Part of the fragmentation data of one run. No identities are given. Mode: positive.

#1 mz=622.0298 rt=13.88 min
> ion 246.915: 14.0
> ion 254.916: 11.3
> ion 393.966: 14.7
> ion 413.985: 12.0
> ion 478.060: 11.5
> ion 539.999: 18.7
> ion 618.526: 15.5
> ion 619.083: 12.0
> ion 620.420: 14.5
> ion 622.029: 100.0

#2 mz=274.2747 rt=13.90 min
> ion 88.073: 2.8
> ion 107.965: 10.1
> ion 113.035: 2.6
> ion 132.956: 3.5
> ion 149.083: 3.8
> ion 190.124: 3.0
> ion 206.894: 2.8
> ion 251.864: 2.9
> ion 256.262: 4.1
> ion 274.275: 100.0

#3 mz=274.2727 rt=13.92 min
> ion 137.049: 5.1
> ion 151.094: 3.9
> ion 163.001: 2.4
> ion 178.993: 2.8
> ion 184.938: 4.9
> ion 205.122: 3.4
> ion 230.261: 7.4
> ion 234.159: 2.3
> ion 258.141: 4.5
> ion 274.275: 100.0

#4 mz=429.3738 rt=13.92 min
> ion 123.047: 16.9
> ion 136.080: 15.7
> ion 165.090: 53.2
> ion 170.995: 16.5
> ion 177.090: 39.5
> ion 184.074: 35.5
> ion 266.853: 16.9
> ion 368.985: 18.5
> ion 427.260: 19.4
> ion 429.373: 100.0

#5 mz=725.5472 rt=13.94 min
> ion 184.073: 100.0
> ion 357.208: 5.3
> ion 361.272: 31.5
> ion 362.278: 5.3
> ion 364.260: 16.1
> ion 542.489: 8.4
> ion 583.498: 5.9
> ion 685.434: 9.1
> ion 686.450: 5.3
> ion 725.553: 30.5

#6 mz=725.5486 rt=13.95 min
> ion 125.000: 6.7
> ion 146.981: 7.2
> ion 184.073: 100.0
> ion 279.276: 5.8
> ion 361.276: 12.0
> ion 364.263: 5.6
> ion 542.489: 10.6
> ion 584.505: 5.7
> ion 666.491: 6.6
> ion 725.557: 18.1

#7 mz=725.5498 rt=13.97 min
> ion 86.097: 9.8
> ion 121.101: 6.1
> ion 184.072: 100.0
> ion 361.273: 34.2
> ion 364.264: 14.6
> ion 542.483: 8.6
> ion 543.493: 10.4
> ion 685.437: 14.8
> ion 686.433: 11.1
> ion 725.555: 26.4

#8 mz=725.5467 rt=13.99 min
> ion 124.999: 5.7
> ion 184.074: 100.0
> ion 361.273: 25.7
> ion 362.269: 6.1
> ion 364.260: 21.2
> ion 542.488: 9.5
> ion 543.502: 4.2
> ion 666.484: 6.1
> ion 685.429: 14.2
> ion 725.554: 23.0

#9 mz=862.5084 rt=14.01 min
> ion 84.888: 30.8
> ion 86.097: 36.4
> ion 146.981: 100.0
> ion 184.072: 58.4
> ion 273.994: 28.0
> ion 599.501: 46.8
> ion 621.486: 39.2
> ion 804.554: 60.4
> ion 858.591: 28.8
> ion 862.519: 61.2

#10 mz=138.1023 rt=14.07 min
> ion 80.947: 18.3
> ion 92.053: 8.3
> ion 94.901: 14.3
> ion 97.009: 17.8
> ion 97.071: 15.6
> ion 109.079: 11.7
> ion 116.966: 25.7
> ion 120.078: 9.1
> ion 126.966: 14.3
> ion 138.105: 100.0

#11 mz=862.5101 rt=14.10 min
> ion 146.981: 55.7
> ion 184.071: 32.6
> ion 621.484: 65.9
> ion 622.504: 21.3
> ion 745.476: 37.3
> ion 804.574: 44.0
> ion 805.550: 28.6
> ion 859.615: 21.3
> ion 860.642: 21.0
> ion 862.509: 100.0

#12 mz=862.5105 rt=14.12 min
> ion 146.981: 74.3
> ion 184.071: 31.4
> ion 599.515: 27.1
> ion 600.513: 28.6
> ion 603.525: 29.3
> ion 621.482: 82.1
> ion 622.501: 38.9
> ion 804.543: 45.0
> ion 858.598: 61.1
> ion 862.510: 100.0

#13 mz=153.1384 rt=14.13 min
> ion 83.058: 19.0
> ion 110.069: 42.9
> ion 111.070: 28.6
> ion 112.053: 21.8
> ion 124.086: 22.4
> ion 133.934: 29.9
> ion 135.055: 15.0
> ion 135.925: 25.2
> ion 153.140: 100.0

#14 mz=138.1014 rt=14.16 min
> ion 80.947: 8.5
> ion 81.067: 10.6
> ion 95.059: 12.4
> ion 97.076: 10.9
> ion 133.971: 9.7
> ion 138.102: 100.0

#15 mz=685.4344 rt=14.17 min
> ion 144.996: 17.8
> ion 149.132: 17.8
> ion 171.010: 16.4
> ion 225.876: 23.1
> ion 327.138: 17.3
> ion 523.310: 16.9
> ion 559.505: 16.9
> ion 617.483: 20.0
> ion 668.574: 19.6
> ion 685.439: 100.0

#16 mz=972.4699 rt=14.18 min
> ion 86.096: 55.2
> ion 146.983: 57.1
> ion 184.073: 100.0
> ion 621.488: 20.3
> ion 649.533: 51.1
> ion 650.513: 32.7
> ion 804.545: 78.7
> ion 805.557: 67.3
> ion 832.579: 95.8
> ion 833.587: 43.2

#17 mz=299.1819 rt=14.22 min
> ion 143.087: 4.9
> ion 162.904: 5.7
> ion 162.994: 4.1
> ion 172.933: 3.9
> ion 184.885: 3.6
> ion 224.171: 3.3
> ion 253.174: 10.5
> ion 282.278: 4.2
> ion 297.177: 4.3
> ion 299.184: 100.0

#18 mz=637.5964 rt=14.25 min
> ion 101.071: 100.0
> ion 142.932: 9.7
> ion 161.069: 7.4
> ion 215.132: 7.4
> ion 268.300: 10.3
> ion 299.302: 16.2
> ion 504.938: 9.9
> ion 537.550: 7.6
> ion 612.476: 8.0
> ion 634.635: 9.0

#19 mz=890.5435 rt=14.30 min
> ion 86.095: 12.5
> ion 146.980: 100.0
> ion 489.231: 14.9
> ion 649.512: 59.8
> ion 650.521: 34.0
> ion 773.517: 30.5
> ion 774.507: 15.9
> ion 832.591: 29.8
> ion 833.585: 25.3
> ion 890.541: 84.6

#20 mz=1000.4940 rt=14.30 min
> ion 86.095: 10.4
> ion 146.982: 72.9
> ion 627.526: 12.8
> ion 649.519: 43.7
> ion 650.521: 30.2
> ion 773.510: 16.9
> ion 828.566: 9.4
> ion 832.585: 100.0
> ion 833.582: 32.2
> ion 834.581: 17.4

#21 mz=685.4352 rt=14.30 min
> ion 135.115: 10.3
> ion 153.109: 10.8
> ion 154.081: 11.7
> ion 214.963: 10.3
> ion 225.113: 11.5
> ion 639.968: 13.6
> ion 682.493: 10.6
> ion 683.300: 13.4
> ion 683.514: 11.7
> ion 685.437: 100.0

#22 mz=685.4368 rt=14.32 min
> ion 123.115: 8.6
> ion 153.095: 11.7
> ion 179.119: 11.9
> ion 184.071: 9.0
> ion 211.131: 9.0
> ion 317.208: 21.8
> ion 511.391: 11.5
> ion 682.999: 9.0
> ion 683.243: 11.5
> ion 685.432: 100.0

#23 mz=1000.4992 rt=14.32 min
> ion 86.095: 45.3
> ion 146.978: 41.0
> ion 164.989: 20.1
> ion 649.520: 92.7
> ion 773.490: 23.0
> ion 804.548: 18.9
> ion 831.637: 21.5
> ion 832.579: 100.0
> ion 833.584: 53.5
> ion 834.591: 47.4

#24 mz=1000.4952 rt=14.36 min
> ion 146.981: 54.2
> ion 164.989: 12.6
> ion 595.474: 13.8
> ion 649.521: 67.9
> ion 650.515: 36.9
> ion 651.532: 20.2
> ion 773.525: 22.9
> ion 832.588: 100.0
> ion 833.585: 36.7
> ion 834.582: 17.4

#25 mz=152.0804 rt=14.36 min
> ion 82.943: 18.7
> ion 109.063: 15.1
> ion 109.077: 17.8
> ion 110.058: 12.8
> ion 110.072: 15.5
> ion 118.969: 33.3
> ion 125.074: 21.5
> ion 134.073: 27.4
> ion 135.063: 13.7
> ion 152.084: 100.0

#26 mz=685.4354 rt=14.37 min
> ion 685.436: 100.0

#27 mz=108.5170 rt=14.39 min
> ion 95.002: 68.6
> ion 97.008: 100.0

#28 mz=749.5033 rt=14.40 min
> ion 87.054: 100.0
> ion 146.983: 13.0
> ion 184.073: 24.5
> ion 361.276: 15.9
> ion 568.505: 11.4
> ion 685.444: 11.4
> ion 686.431: 13.8
> ion 687.436: 8.5
> ion 746.595: 10.3
> ion 747.525: 10.4

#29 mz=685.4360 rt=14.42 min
> ion 685.436: 100.0

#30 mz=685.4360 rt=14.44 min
> ion 685.436: 100.0

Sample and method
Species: Homo sapiens
Acquired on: maXis 4G
Preparation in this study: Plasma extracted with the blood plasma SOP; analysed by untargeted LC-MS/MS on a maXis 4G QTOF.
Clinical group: liver cirrhosis
Material: blood plasma
Study: Nobel twin study blood plasma
Keywords: blood, serum, twins, NAFLD, Cirrhosis
